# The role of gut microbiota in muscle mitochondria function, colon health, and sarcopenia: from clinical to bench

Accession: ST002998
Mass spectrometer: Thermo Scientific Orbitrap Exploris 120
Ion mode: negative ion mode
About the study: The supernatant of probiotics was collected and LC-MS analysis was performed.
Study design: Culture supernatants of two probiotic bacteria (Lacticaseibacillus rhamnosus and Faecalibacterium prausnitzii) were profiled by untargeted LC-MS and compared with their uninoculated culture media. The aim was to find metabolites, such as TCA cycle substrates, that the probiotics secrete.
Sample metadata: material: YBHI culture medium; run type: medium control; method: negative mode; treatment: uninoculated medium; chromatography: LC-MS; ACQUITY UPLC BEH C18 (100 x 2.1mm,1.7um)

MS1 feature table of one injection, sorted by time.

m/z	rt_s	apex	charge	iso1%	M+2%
432.2	274	3.3e5	-	-	-
489.2	274	2.2e5	-	-	-
599.2	274	2.1e5	1	60	-
259.0	274	2.0e5	-	-	-
459.2	274	1.9e5	-	-	-
447.1	274	1.8e5	-	-	-
478.1	274	1.8e5	-	-	-
398.6	274	1.6e5	-	-	-
967.9	274	1.5e5	-	-	-
386.6	274	1.5e5	-	-	-
428.0	275	9.0e5	-	-	-
751.3	275	7.9e5	1	33	-
417.2	275	6.7e5	-	-	-
751.8	275	5.5e5	1	18	-
774.8	275	2.4e5	-	-	-
634.2	275	2.0e5	-	-	-
610.6	275	2.0e5	-	-	-
633.3	275	1.7e5	-	-	-
518.2	275	1.7e5	-	-	-
393.6	275	1.4e5	-	-	-
641.6	275	1.4e5	-	-	-
487.2	276	1.6e6	-	-	-
423.7	276	1.5e6	-	-	-
589.2	276	1.1e6	1	29	-
444.1	276	1.1e6	1	7	-
847.3	276	8.1e5	1	41	-
589.7	276	7.7e5	-	-	-
487.7	276	6.4e5	-	-	-
371.1	276	6.1e5	-	-	-
477.1	276	3.2e5	-	-	-
825.8	276	2.9e5	-	-	-
417.7	276	2.8e5	-	-	-
835.3	276	2.7e5	1	38	-
575.2	276	2.6e5	-	-	-
630.6	276	2.4e5	-	-	-
449.2	276	1.6e5	-	-	-
975.4	276	1.5e5	-	-	-
443.6	276	3.0e6	1	12	-
538.7	276	7.2e5	1	23	-
888.3	276	5.8e5	1	37	-
539.2	276	5.5e5	-	-	-
542.7	276	4.2e5	-	-	-
458.2	276	4.0e5	-	-	-
401.1	276	3.3e5	-	-	-
648.2	276	3.0e5	-	-	-
606.8	276	2.9e5	1	47	-
804.3	276	2.3e5	-	-	-
567.2	276	2.2e5	-	-	-
371.6	276	2.1e5	-	-	-
465.2	276	2.1e5	-	-	-
841.3	276	2.0e5	-	-	-
610.1	276	2.0e5	-	-	-
593.7	276	1.8e5	-	-	-
458.7	276	1.8e5	-	-	-
607.3	276	1.6e5	-	-	-
516.1	276	1.6e5	-	-	-
684.8	276	1.4e5	1	43	-
601.1	277	2.2e6	1	22	7
743.3	277	1.3e6	1	38	-
383.1	277	7.3e5	1	21	-
443.1	277	5.3e5	-	-	-
421.1	277	5.1e5	-	-	-
341.1	277	4.4e5	-	-	-
699.1	277	3.4e5	-	-	-
563.2	277	3.3e5	-	-	-
591.7	277	3.0e5	-	-	-
564.2	277	2.8e5	1	37	-
652.7	277	2.6e5	-	-	-
624.7	277	2.5e5	-	-	-
630.0	277	2.2e5	-	-	-
440.6	277	1.8e5	-	-	-
643.2	277	1.7e5	-	-	-
485.2	277	1.7e5	-	-	-
498.1	277	1.6e5	-	-	-
651.2	277	1.6e5	-	-	-
651.7	277	1.5e5	-	-	-
760.3	278	8.6e5	1	34	11
591.2	278	6.4e5	1	32	-
815.8	278	3.9e5	-	-	-
652.2	278	3.1e5	1	33	-
646.2	278	2.5e5	-	-	-
511.7	278	2.1e5	-	-	-
466.5	278	1.9e5	-	-	-
576.2	278	1.8e5	1	38	-
598.2	278	1.7e5	-	-	-
703.3	278	1.5e5	-	-	-
621.2	278	1.7e6	1	27	10
310.1	278	1.4e6	-	-	-
690.7	278	8.5e5	1	16	-
629.6	278	6.1e5	-	-	-
498.2	278	5.9e5	-	-	-
264.1	278	5.9e5	-	-	-
691.2	278	4.3e5	-	-	-
749.3	278	4.1e5	1	34	-
310.6	278	3.8e5	-	-	-
1007.9	278	3.5e5	1	59	-
694.7	278	3.0e5	-	-	-
511.2	278	3.0e5	1	23	-
379.6	278	2.6e5	-	-	-
498.7	278	2.4e5	-	-	-
255.0	278	2.2e5	-	-	-
735.3	278	1.9e5	-	-	-
672.3	278	1.8e5	-	-	-
521.2	278	1.8e5	-	-	-
695.2	278	1.6e5	-	-	-
748.3	278	1.5e5	-	-	-
460.1	278	1.4e5	-	-	-
677.9	279	4.1e5	-	-	-
805.8	279	3.7e5	1	43	-
806.3	279	3.6e5	-	-	-
1008.4	279	3.4e5	1	28	-
451.6	279	3.3e5	-	-	-
376.1	279	2.5e5	-	-	-
630.2	279	2.3e5	-	-	-
671.6	279	2.2e5	1	36	-
671.9	279	2.2e5	-	-	-
935.8	279	2.2e5	-	-	-
450.1	279	2.0e5	1	40	-
635.2	279	1.8e5	-	-	-
936.3	279	1.7e5	-	-	-
403.0	279	1.6e5	-	-	-
661.2	279	1.6e5	-	-	-
633.7	279	1.5e5	-	-	-
681.2	279	1.5e5	-	-	-
659.2	279	1.4e5	-	-	-
373.7	279	1.4e5	-	-	-
513.1	280	9.5e5	1	24	5
374.1	280	8.1e5	-	-	-
1016.9	280	6.1e5	1	56	-
519.2	280	6.1e5	-	-	-
1017.4	280	6.0e5	-	-	-
944.8	280	3.7e5	1	39	-
677.6	280	3.2e5	1	29	-
468.1	280	3.2e5	-	-	-
532.7	280	2.6e5	-	-	-
712.3	280	2.6e5	1	40	-
678.3	280	2.5e5	-	-	-
374.6	280	2.5e5	-	-	-
404.1	280	2.4e5	-	-	-
259.1	280	2.0e5	-	-	-
689.3	280	1.8e5	-	-	-
497.2	280	1.5e5	-	-	-
714.7	280	1.5e5	-	-	-
623.9	280	1.4e5	-	-	-
569.7	280	1.6e6	1	17	-
351.6	280	1.6e6	1	10	-
704.2	280	1.3e6	-	-	-
814.8	280	8.0e5	-	-	-
815.3	280	6.4e5	1	17	-
407.0	280	5.1e5	-	-	-
203.0	280	4.8e5	-	-	-
698.6	280	3.9e5	-	-	-
1048.4	280	3.2e5	-	-	-
733.3	280	2.6e5	1	33	-
217.0	280	2.2e5	-	-	-
559.7	280	2.2e5	-	-	-
256.1	280	2.1e5	-	-	-
767.3	280	1.7e5	-	-	-
706.2	280	1.7e5	-	-	-
695.7	280	1.5e5	-	-	-
759.3	280	1.4e5	-	-	-
570.2	281	8.8e5	-	-	-
843.8	281	8.6e5	1	33	-
1056.9	281	7.7e5	1	48	-
844.3	281	7.5e5	-	-	-
161.0	281	5.5e5	-	-	-
614.2	281	3.8e5	-	-	-
698.3	281	3.3e5	1	56	-
1047.9	281	2.6e5	1	77	-
427.6	281	2.5e5	-	-	-
665.2	281	2.2e5	1	47	-
734.7	281	2.1e5	-	-	-
469.2	281	2.1e5	1	31	-
666.6	281	2.0e5	-	-	-
600.2	281	2.0e5	-	-	-
650.2	281	1.6e5	-	-	-
391.1	281	1.4e5	-	-	-
579.2	282	1.8e6	-	-	-
704.6	282	9.9e5	1	20	-
1057.4	282	8.5e5	1	24	-
692.2	282	5.8e5	1	17	-
704.9	282	5.8e5	1	35	-
984.8	282	4.3e5	-	-	-
656.2	282	4.0e5	1	26	-
985.3	282	3.7e5	-	-	-
656.5	282	3.5e5	-	-	-
656.9	282	3.4e5	-	-	-
845.8	282	3.2e5	1	33	-
858.3	282	2.4e5	1	37	-
692.7	282	2.4e5	-	-	-
858.8	282	2.0e5	-	-	-
689.8	282	1.8e5	-	-	-
725.6	282	1.6e5	-	-	-
725.2	282	1.4e5	-	-	-
854.8	282	1.0e6	1	36	-
855.3	282	7.5e5	1	16	-
352.1	282	6.0e5	-	-	-
705.2	282	4.9e5	-	-	-
631.2	282	4.4e5	1	21	-
727.9	282	3.9e5	-	-	-
